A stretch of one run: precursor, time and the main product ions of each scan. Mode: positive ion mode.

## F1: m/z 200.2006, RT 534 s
199.1055(14%)|199.1524(11%)|200.1684(19%)|200.2012(100%)|200.2323(15%)

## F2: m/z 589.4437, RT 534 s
101.0983(7%)|115.0752(15%)|115.1123(62%)|116.1164(8%)|117.0905(100%)|118.0940(12%)|159.1374(4%)|173.1532(83%)|174.1566(12%)|175.1333(77%)|176.1379(9%)|231.1945(10%)|233.1753(41%)|234.1796(9%)|291.2171(19%)|292.2182(8%)|349.2590(17%)|407.2976(12%)

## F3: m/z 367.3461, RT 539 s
95.0877(70%)|111.1202(77%)|157.0975(78%)|158.1104(65%)|161.1397(69%)|181.1536(62%)|205.1176(91%)|211.1444(86%)|212.1486(57%)|235.2431(79%)|245.2210(100%)|255.1301(79%)|287.2656(76%)|289.2966(84%)|321.1961(65%)|331.2255(53%)|349.3466(59%)|365.3264(91%)

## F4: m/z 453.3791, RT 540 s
95.0835(43%)|109.1041(41%)|125.0600(25%)|137.1329(59%)|158.1043(26%)|189.1642(100%)|191.1754(49%)|195.1191(30%)|201.1249(26%)|203.1761(96%)|217.1565(34%)|227.2251(28%)|243.2114(31%)|244.2280(25%)|255.2095(40%)|273.1823(34%)|303.2358(26%)|393.3529(75%)

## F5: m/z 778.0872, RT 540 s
101.0630(11%)|115.0815(11%)|125.1021(12%)|169.1038(12%)|175.1382(17%)|178.1030(12%)|233.1743(19%)|237.9459(10%)|288.2285(10%)|297.9276(12%)|440.0045(10%)|449.9507(13%)|561.9448(12%)|561.9840(18%)|693.9863(100%)|695.0153(15%)|736.0369(25%)|778.0757(47%)

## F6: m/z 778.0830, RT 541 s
87.0420(28%)|102.0646(11%)|124.1210(10%)|167.1061(12%)|198.1386(12%)|203.1275(17%)|227.2051(19%)|233.1754(11%)|235.1833(12%)|255.2337(15%)|309.2613(13%)|317.9402(11%)|407.2961(15%)|429.9501(11%)|693.9978(100%)|695.0074(11%)|736.0508(35%)|778.0872(27%)

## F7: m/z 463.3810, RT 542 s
100.0481(43%)|107.0846(23%)|135.1161(25%)|137.0634(36%)|171.1402(35%)|177.0965(41%)|179.1046(52%)|183.1125(31%)|184.1866(39%)|221.1172(22%)|226.2107(100%)|244.2310(25%)|279.1542(23%)|299.0609(23%)|399.3609(50%)|417.3609(22%)|445.3504(32%)|461.3540(23%)

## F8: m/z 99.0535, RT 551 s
99.0441(35%)|99.0582(100%)|99.1568(21%)

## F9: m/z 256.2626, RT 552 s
238.2198(5%)|256.2611(100%)

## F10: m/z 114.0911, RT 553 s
113.0379(17%)|114.0616(9%)|114.0908(100%)|114.1601(4%)

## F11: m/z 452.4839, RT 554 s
115.0704(2%)|123.1060(6%)|166.0847(11%)|169.0820(12%)|169.1291(4%)|212.1577(13%)|228.2287(5%)|257.2348(13%)|293.1880(8%)|349.2484(9%)|354.3487(13%)|393.1408(15%)|413.2729(14%)|433.3974(6%)|435.3219(9%)|450.3178(12%)|450.4018(29%)|452.4873(100%)

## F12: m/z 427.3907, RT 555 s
95.0836(43%)|109.1028(16%)|147.1223(18%)|158.1094(17%)|175.1524(15%)|177.1681(19%)|205.1926(33%)|217.2001(22%)|233.2188(18%)|286.2153(19%)|303.2742(18%)|365.2199(16%)|409.2761(17%)|409.3528(16%)|409.3801(26%)|410.3320(16%)|410.3744(21%)|427.3885(100%)

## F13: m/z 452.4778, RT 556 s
113.1321(21%)|133.0851(15%)|158.0993(13%)|233.1425(18%)|239.2359(9%)|243.2118(13%)|411.1178(6%)|415.3629(8%)|417.2801(12%)|437.4027(9%)|450.4319(12%)|452.4739(100%)

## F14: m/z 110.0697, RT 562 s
109.0554(19%)|109.0780(20%)|110.0713(100%)

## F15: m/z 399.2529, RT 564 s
101.0919(17%)|137.1376(25%)|175.1457(23%)|199.0688(35%)|203.1768(16%)|255.1258(12%)|260.2470(18%)|261.2603(18%)|273.2513(23%)|276.2812(13%)|299.1670(18%)|300.1977(19%)|379.3824(21%)|397.2063(13%)|397.2797(15%)|397.3366(20%)|397.3841(100%)|399.2546(58%)

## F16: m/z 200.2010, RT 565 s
183.0683(14%)|200.2035(100%)

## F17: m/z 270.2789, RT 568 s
145.1014(11%)|195.1716(5%)|196.1073(7%)|224.1722(7%)|227.2580(7%)|229.2337(8%)|240.2368(8%)|251.1964(8%)|270.2829(100%)

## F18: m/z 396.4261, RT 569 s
81.0680(49%)|143.1008(51%)|145.0994(48%)|147.1102(38%)|151.1456(43%)|159.1202(100%)|179.1907(52%)|189.1629(53%)|193.1967(51%)|194.2007(39%)|215.1697(47%)|255.1974(36%)|284.2142(58%)|339.1279(40%)|380.3043(31%)|380.3449(35%)|383.8598(50%)|394.3942(48%)

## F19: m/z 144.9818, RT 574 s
103.9550(11%)|121.9659(46%)|123.9635(3%)|131.9597(9%)|133.9597(2%)|144.9813(100%)

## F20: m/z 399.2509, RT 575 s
101.0960(23%)|124.0902(18%)|135.0802(16%)|178.9753(20%)|181.1118(23%)|199.0737(51%)|243.0979(21%)|299.1518(4%)|322.2817(12%)|396.3781(11%)|397.2922(29%)|397.3553(33%)|399.2538(100%)

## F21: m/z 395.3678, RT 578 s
133.0997(16%)|157.1007(17%)|159.1208(18%)|173.1225(24%)|175.1539(16%)|177.1265(5%)|195.1189(17%)|207.1321(6%)|215.1749(20%)|227.1658(14%)|238.1019(20%)|255.2086(22%)|265.1005(8%)|277.1799(7%)|393.2146(10%)|395.3715(100%)

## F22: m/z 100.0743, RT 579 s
89.3657(12%)|100.0755(100%)

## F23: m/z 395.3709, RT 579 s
105.0679(14%)|131.0825(13%)|133.0982(19%)|137.1354(12%)|145.1026(33%)|157.0553(15%)|159.1162(11%)|183.1058(20%)|201.1133(23%)|217.1607(11%)|227.1832(16%)|239.1497(17%)|241.1869(16%)|263.1750(12%)|263.7760(11%)|328.3123(15%)|367.1935(12%)|395.3718(100%)

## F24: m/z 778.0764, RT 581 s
89.0561(7%)|157.1199(9%)|235.9676(7%)|237.9463(8%)|266.2050(7%)|298.9341(7%)|299.9507(10%)|317.9391(16%)|409.9561(8%)|541.9739(10%)|561.9578(8%)|564.9512(7%)|570.4444(9%)|693.9948(100%)|695.0011(22%)|736.0450(16%)|737.0411(8%)|775.5652(10%)

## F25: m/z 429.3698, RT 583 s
101.0688(17%)|104.0671(22%)|159.1120(14%)|163.1083(18%)|164.1150(28%)|165.0883(100%)|166.0870(18%)|166.1156(13%)|177.0871(42%)|193.1509(13%)|229.1614(12%)|236.2427(18%)|353.1723(10%)|401.3367(14%)|427.2172(9%)|427.2969(49%)|427.3762(8%)|429.3658(94%)

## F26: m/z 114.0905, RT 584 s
113.0693(23%)|114.0929(100%)

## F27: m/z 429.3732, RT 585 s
97.0637(5%)|165.0899(42%)|174.1372(17%)|187.1114(16%)|191.1066(19%)|233.1475(18%)|233.1871(15%)|296.1854(17%)|301.2169(17%)|321.2108(16%)|329.2019(14%)|385.0481(17%)|427.3049(58%)|427.3445(16%)|427.3778(18%)|429.3770(100%)

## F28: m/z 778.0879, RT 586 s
119.0844(10%)|167.1006(11%)|174.1568(7%)|175.9895(10%)|189.1696(12%)|282.2441(8%)|348.0009(8%)|414.2638(7%)|429.9442(8%)|453.2107(8%)|523.3815(8%)|532.3235(9%)|561.9763(16%)|693.9899(100%)|694.9728(9%)|694.9947(12%)|696.9752(12%)|736.0424(23%)

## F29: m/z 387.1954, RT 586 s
197.1107(53%)|261.1804(42%)|268.2329(59%)|269.1447(54%)|339.3411(40%)|351.1492(97%)|369.3067(70%)|372.2365(21%)|385.2487(100%)|385.2858(56%)

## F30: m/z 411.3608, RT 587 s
101.0592(9%)|123.0787(5%)|147.1215(8%)|165.0906(9%)|171.1192(6%)|175.1094(8%)|208.1315(2%)|213.1698(3%)|241.9303(2%)|244.2122(5%)|280.2601(6%)|315.2245(5%)|352.2312(7%)|372.1580(6%)|395.3800(5%)|409.3064(2%)|409.3793(7%)|411.3655(100%)

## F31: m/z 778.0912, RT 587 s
101.0963(11%)|169.1035(13%)|175.1342(15%)|228.9176(12%)|253.2177(18%)|267.2319(18%)|278.2484(13%)|297.9435(12%)|349.2679(16%)|503.9675(15%)|541.9739(19%)|561.9622(18%)|657.3187(12%)|694.0068(100%)|695.0007(36%)|736.0536(30%)|776.5693(25%)|778.0892(18%)

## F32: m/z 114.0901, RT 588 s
113.0750(8%)|114.0296(14%)|114.0920(100%)|114.3704(4%)

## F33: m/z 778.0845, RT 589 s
173.1591(20%)|226.9163(10%)|236.9513(13%)|267.2284(11%)|281.2490(9%)|297.9295(10%)|327.1903(10%)|387.2603(8%)|427.9450(7%)|429.9425(7%)|481.0063(9%)|561.9586(20%)|693.9885(100%)|694.9985(12%)|695.9904(8%)|736.0321(32%)|745.5836(7%)|778.0744(77%)

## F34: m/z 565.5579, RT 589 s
193.1231(9%)|237.1400(9%)|262.2568(9%)|281.3077(11%)|282.2796(100%)|283.2775(12%)|284.2890(15%)|299.3063(12%)|309.3253(14%)|310.3058(29%)|311.3138(23%)|327.3385(16%)|352.1935(10%)|380.3899(9%)|563.0560(10%)|563.3502(9%)|563.5520(9%)|565.5624(70%)

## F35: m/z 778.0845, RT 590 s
105.0624(7%)|115.1139(12%)|166.1284(8%)|173.1557(14%)|232.2081(7%)|243.1425(10%)|254.2348(8%)|281.2487(15%)|285.0173(7%)|327.9770(8%)|404.3059(7%)|693.9838(100%)|694.9982(20%)|736.0338(26%)|737.0311(8%)|738.1003(8%)|738.6790(10%)|778.0731(38%)

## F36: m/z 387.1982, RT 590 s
93.0717(18%)|166.1256(12%)|208.1353(11%)|277.0873(16%)|323.2217(6%)|327.0042(12%)|334.2352(7%)|341.1935(16%)|385.2567(18%)|385.2828(23%)|387.1937(100%)

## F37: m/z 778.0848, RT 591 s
115.1109(9%)|117.0932(13%)|157.1200(9%)|159.1483(9%)|173.1522(25%)|235.9747(18%)|236.9480(9%)|267.2437(9%)|292.7199(10%)|297.9412(15%)|317.9422(10%)|327.9881(11%)|561.9659(10%)|693.9948(100%)|694.9835(9%)|695.0207(9%)|736.0385(34%)|778.0854(34%)

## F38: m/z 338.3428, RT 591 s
95.0855(100%)|285.1661(78%)|294.1341(32%)|301.1952(58%)|303.2910(32%)|321.2727(25%)|323.1552(80%)|335.7256(41%)

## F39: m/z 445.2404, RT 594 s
183.2176(23%)|215.1200(12%)|241.1425(20%)|262.0912(10%)|295.2367(16%)|337.1202(5%)|341.2090(6%)|357.1822(15%)|399.2296(10%)|429.0917(14%)|443.1776(10%)|443.3021(15%)|443.3316(11%)|445.2410(100%)

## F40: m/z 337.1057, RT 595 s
151.0997(14%)|168.9944(11%)|177.1609(6%)|275.0757(8%)|303.2937(9%)|337.1035(100%)

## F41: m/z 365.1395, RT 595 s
140.9595(15%)|196.8683(4%)|290.2152(23%)|305.1306(14%)|305.3283(18%)|337.8997(17%)|363.2414(24%)|365.1402(100%)

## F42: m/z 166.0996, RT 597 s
96.0806(8%)|124.0861(22%)|125.0902(8%)|138.0883(7%)|148.0805(8%)|149.0821(9%)|166.1017(100%)

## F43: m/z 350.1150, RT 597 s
210.0096(4%)|212.0084(3%)|227.0330(13%)|228.0197(4%)|229.0171(8%)|230.0176(3%)|231.0143(4%)|238.0209(3%)|245.0465(3%)|251.0336(5%)|253.0317(3%)|268.0618(96%)|269.0653(15%)|270.0610(25%)|309.0891(100%)|310.0913(15%)|311.0865(29%)|350.1169(2%)

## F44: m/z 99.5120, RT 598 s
97.5121(93%)|99.5130(100%)

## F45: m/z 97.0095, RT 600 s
97.0764(100%)

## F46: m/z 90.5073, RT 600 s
87.0012(100%)|88.0032(74%)

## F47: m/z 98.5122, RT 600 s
76.9985(4%)|87.0044(100%)|90.9460(23%)|92.9500(24%)|96.0107(28%)

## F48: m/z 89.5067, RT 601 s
77.9991(5%)|81.9364(3%)|87.0042(100%)|87.5058(3%)

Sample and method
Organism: Homo sapiens
Instrument: maXis
Preparation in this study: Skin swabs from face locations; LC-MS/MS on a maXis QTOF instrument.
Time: day 14, 24 hours after use
Treatment: Colgate facial cleanser
Material: facial skin swab
Dataset: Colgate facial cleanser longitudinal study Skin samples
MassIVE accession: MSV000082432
